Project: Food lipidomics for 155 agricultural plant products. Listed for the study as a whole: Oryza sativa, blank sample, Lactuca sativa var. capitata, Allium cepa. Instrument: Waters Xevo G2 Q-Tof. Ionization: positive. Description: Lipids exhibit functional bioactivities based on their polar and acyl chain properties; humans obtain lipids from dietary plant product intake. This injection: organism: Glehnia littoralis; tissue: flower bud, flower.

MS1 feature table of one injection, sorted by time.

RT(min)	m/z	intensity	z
2.00	275.258	7.1e2	-
2.00	565.330	6.6e2	-
2.00	393.285	3.3e2	-
2.00	335.258	3.2e2	-
2.00	241.051	2.8e2	-
2.00	219.026	5.3e2	-
2.00	306.201	4.2e2	-
2.00	384.222	2.9e2	-
2.01	137.133	4.7e2	-
2.01	289.249	4.5e2	-
2.01	370.300	4.1e2	-
2.01	199.170	4.0e2	-
2.01	497.353	4.8e2	-
2.01	203.038	8.9e2	-
2.01	219.031	4.6e2	-
2.01	383.207	3.3e2	-
2.02	255.233	5.6e2	-
2.02	217.054	4.5e2	-
2.02	171.110	3.7e2	-
2.02	329.173	2.5e2	-
2.03	480.304	8.9e2	-
2.03	337.134	4.0e2	-
2.03	582.383	1.2e3	1
2.03	264.233	1.1e3	-
2.03	495.276	6.4e2	-
2.03	383.226	4.6e2	-
2.03	674.433	2.6e2	-
2.04	149.026	6.4e2	-
2.04	310.214	3.3e2	-
2.05	455.290	1.5e3	-
2.06	245.193	1.6e3	-
2.06	188.958	1.3e3	-
2.06	419.220	1.0e3	-
2.06	286.221	7.6e2	-
2.06	149.138	5.2e2	-
2.08	131.087	1.6e3	-
2.08	190.960	1.6e3	-
2.08	233.048	1.4e3	-
2.08	149.933	1.4e3	-
2.08	147.933	1.3e3	-
2.08	145.104	9.4e2	-
2.08	133.102	8.8e2	-
2.08	117.070	8.1e2	-
2.08	149.133	7.8e2	-
2.08	109.104	7.7e2	-
2.08	119.085	7.6e2	-
2.08	287.240	7.3e2	-
2.08	147.118	6.8e2	-
2.08	301.107	6.6e2	-
2.08	121.103	4.7e2	-
2.08	234.051	4.2e2	-
2.11	159.119	9.8e2	-
2.11	287.233	8.5e2	-
2.11	161.137	4.2e2	-
2.11	199.169	4.0e2	-
2.11	105.072	2.8e2	-
2.13	203.034	1.9e3	-
2.13	495.288	1.2e3	-
2.13	271.097	1.0e3	-
2.13	289.251	2.5e2	-
2.16	384.325	1.1e3	-
2.16	512.338	8.8e2	-
2.19	483.297	4.4e2	-
2.19	465.272	4.4e2	-
2.23	424.249	1.4e3	-
2.23	587.448	8.3e2	-
2.23	438.261	2.8e2	-
2.24	149.026	4.7e2	-
2.24	169.130	3.0e2	-
2.25	201.164	5.3e2	-
2.26	170.128	7.8e2	-
2.26	425.304	4.4e2	-
2.26	199.173	4.2e2	-
2.26	373.313	3.4e2	-
2.27	245.231	1.7e3	-
2.27	378.266	8.1e2	-
2.27	243.176	5.3e2	-
2.27	463.182	3.2e2	-
2.27	207.161	2.7e2	-
2.29	346.296	8.0e2	-
2.29	408.303	3.5e2	-
2.30	171.149	6.4e2	-
2.30	1139.969	4.1e2	3
2.30	283.264	2.6e2	-
2.32	455.263	7.0e2	-
2.32	1140.979	5.0e2	-
2.32	814.525	4.8e2	-
2.32	438.241	3.2e2	-
2.32	352.322	2.8e2	-
2.32	170.133	8.3e2	-
2.32	169.135	3.8e2	-
2.32	524.289	3.3e2	-
2.32	199.174	3.2e2	-
2.32	227.185	2.5e2	-
2.32	568.367	8.1e2	-
2.32	703.486	4.4e2	-
2.32	149.029	2.9e2	-
2.33	437.231	9.9e2	-
2.33	1140.656	5.6e2	-
2.33	271.273	3.2e2	-
